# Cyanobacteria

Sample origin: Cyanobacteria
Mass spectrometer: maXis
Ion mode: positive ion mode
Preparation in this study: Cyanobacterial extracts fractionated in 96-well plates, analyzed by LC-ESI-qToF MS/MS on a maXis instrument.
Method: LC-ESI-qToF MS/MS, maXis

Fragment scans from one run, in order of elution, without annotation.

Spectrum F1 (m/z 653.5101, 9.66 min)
strong (>30%): 620.4217 575.2592 553.2723 552.2724 535.2722 508.2766 507.2739 503.2468 466.2360 465.2296 451.2218 422.2458 421.2333 226.9538

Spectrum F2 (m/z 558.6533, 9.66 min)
strong (>30%): 236.1501
medium (5-30%): 556.4385 526.8282 453.3955 422.9729 398.3647 288.9217 241.0719 237.1558 235.0847 226.9609 215.1336 162.1139 145.0241

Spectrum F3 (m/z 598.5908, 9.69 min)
strong (>30%): 596.4675 596.4170 596.3735 595.3627 563.3774 530.4103 419.5134 386.1747 368.8315 356.6847 326.2741 216.9263 166.0934 155.0950

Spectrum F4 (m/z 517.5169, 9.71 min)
strong (>30%): 515.3530 510.5943 507.3799 485.3033 429.8349 313.2807 312.8427 305.1717 249.9231 240.1242 236.1292 219.1070 169.0816 125.1314

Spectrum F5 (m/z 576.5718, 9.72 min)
strong (>30%): 573.4489 565.3907 540.8599 533.9542 493.3949 404.6686 263.1200 251.1610 229.1395 221.1407 205.1218 178.1186 111.9191 73.8823

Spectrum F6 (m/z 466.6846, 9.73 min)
strong (>30%): 465.1586 464.3697 464.1935 423.3260 421.3454 351.2896 337.9289 307.0447 270.3183 270.2424 243.2921 233.1997 170.0845 167.1388

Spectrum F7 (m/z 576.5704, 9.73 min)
strong (>30%): 574.4617 573.5161 573.3523 565.9734 496.0763 493.3847 488.3328 476.2279 472.3665 417.7464 238.2100 226.9488 181.1001 109.1159

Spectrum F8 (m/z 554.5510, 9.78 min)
strong (>30%): 552.4064 540.4529 494.7738 422.8170 417.7339 397.2332 365.7041 358.2722 340.9019 282.3183 187.0557 135.0781 133.0872 128.9826

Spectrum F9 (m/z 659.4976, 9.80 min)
strong (>30%): 657.3776 641.2740 631.2726 629.2719 628.2547 627.2544 619.2895 600.2620 599.2582 585.2618 555.2666 540.2131 537.2189 211.0810

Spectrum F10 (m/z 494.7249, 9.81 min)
strong (>30%): 423.2222 419.1425 362.9395 359.1278 314.2838 253.2181 242.2832 237.0871 235.1333 229.9202 226.9567 224.9774 184.8956 111.0387

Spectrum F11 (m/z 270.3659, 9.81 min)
strong (>30%): 268.2773 253.2661 252.2627 225.2253 224.1425 215.0838 194.1573 160.1313 125.1314

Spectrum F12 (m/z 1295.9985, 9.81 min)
strong (>30%): 660.2846 659.2837
medium (5-30%): 954.6033 661.2793 657.1716 637.3019 445.2309 399.1194 363.0490
weak (<5%): 1004.1075 787.5143 490.1504 288.0783 287.0862

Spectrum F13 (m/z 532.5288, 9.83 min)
strong (>30%): 530.5317 529.8705 529.4103 453.7912 395.7345 263.1269 254.0648 226.9522 194.1299 175.1304 162.9034 158.1034 135.0807 133.0853

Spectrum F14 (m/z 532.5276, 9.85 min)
strong (>30%): 530.5261 529.8839 529.3746 339.1313
medium (5-30%): 530.3805 529.3381 522.3621 521.8710 395.2383 339.0796 293.1304 277.1904 273.0744 232.1260

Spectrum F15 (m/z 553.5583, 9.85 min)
strong (>30%): 551.8886 550.6379 543.8833 455.2564 430.2861 271.1279 255.1798 236.1483 191.7972 181.0552 148.9837 142.9566 142.9352 133.1038

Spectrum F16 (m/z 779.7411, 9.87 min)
strong (>30%): 692.4016 691.4025
medium (5-30%): 761.4693 721.4399 569.3266 527.2873 497.3073 469.2707 435.1577 373.1054 319.2625 313.2702 226.9461 154.9669

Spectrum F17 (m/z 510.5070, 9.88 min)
strong (>30%): 508.5793 508.5471
medium (5-30%): 507.8118 507.4034 507.3644 507.3235 430.7575 269.1431 226.9505 222.1134 211.0763 173.0960 165.0942 149.0568

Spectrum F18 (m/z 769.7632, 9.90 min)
strong (>30%): 767.5061 766.5090 655.4924 654.4852 608.4862
medium (5-30%): 766.6422 752.5424 637.4760 608.2462 498.9048 479.0441 368.2466 171.1250 158.8806

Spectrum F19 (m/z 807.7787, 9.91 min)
strong (>30%): 805.5040 803.6271 721.4288 720.4419 719.4362 679.4080 678.4297 567.3179 554.2985 495.2914 311.2624
medium (5-30%): 804.5717 677.4158 568.3206

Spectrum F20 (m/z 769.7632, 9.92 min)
strong (>30%): 654.4916 609.4841 608.4822 566.8820 507.4091 368.2415 311.2609
medium (5-30%): 766.6625 591.5289 505.3883 423.3226 241.0698 184.0776 156.0240

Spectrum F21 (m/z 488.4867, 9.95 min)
strong (>30%): 486.3639 485.3388 485.2957 475.7399 472.2307 469.3293 415.4579 415.4295 351.2990 351.2170 329.1867 307.1824 251.2696 177.1118

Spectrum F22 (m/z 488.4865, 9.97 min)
strong (>30%): 486.3880 485.3637 485.2867 450.3661 449.3717 446.3102 434.3579 416.4359 351.6866 351.1905 336.2594 332.8175 239.9279 221.1476

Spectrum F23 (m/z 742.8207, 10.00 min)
strong (>30%): 724.5754 542.4117 515.3768 514.3705 501.3518 500.3550 498.3772 447.3492 446.3489 428.3505 395.3452 393.3220 236.1459 144.0986

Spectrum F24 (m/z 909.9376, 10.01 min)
strong (>30%): 779.4797 702.8807 640.4880 522.5844 487.3280 451.3080 430.9180 337.1331 266.0665 248.1341 226.9529 172.0893 148.9886 97.9514

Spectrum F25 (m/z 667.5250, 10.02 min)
strong (>30%): 649.3074 576.2686 567.2851 566.2889 565.2851 549.2856 522.2886 521.2892 503.2412 492.2189 465.2372
medium (5-30%): 594.2737 593.2790 548.2750

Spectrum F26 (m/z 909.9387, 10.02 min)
strong (>30%): 905.5884 797.5566 782.4886 677.7381 631.5654 498.9144 495.3561 461.3144 432.9074 286.0465 277.1111 264.9512 259.1049 228.9595

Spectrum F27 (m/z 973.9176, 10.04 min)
strong (>30%): 971.5931 801.4642 760.4149 732.3864 731.3773 659.3591 548.2354 547.2368 535.1674 463.1418 405.1299 363.0874 347.0960 227.0519

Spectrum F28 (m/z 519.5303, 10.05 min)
strong (>30%): 517.3915 517.2284 436.2806 431.3319 414.7199 408.2372 400.2634 284.3297 270.3170 204.0640 189.0926 173.1668 161.0930 126.0665

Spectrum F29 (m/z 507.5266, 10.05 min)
strong (>30%): 466.2672 442.3367 441.3355 435.2157 434.7068 434.1924 358.3421 355.8302 354.1505 285.2935 256.2626 250.1164 234.1561 161.1309

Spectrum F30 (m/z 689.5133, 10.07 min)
strong (>30%): 603.2891 602.2845 601.2759 598.2508 580.2972 579.2955 543.2752
medium (5-30%): 629.2679 614.2524 599.2495 587.2610 511.2051 501.2240 467.3742
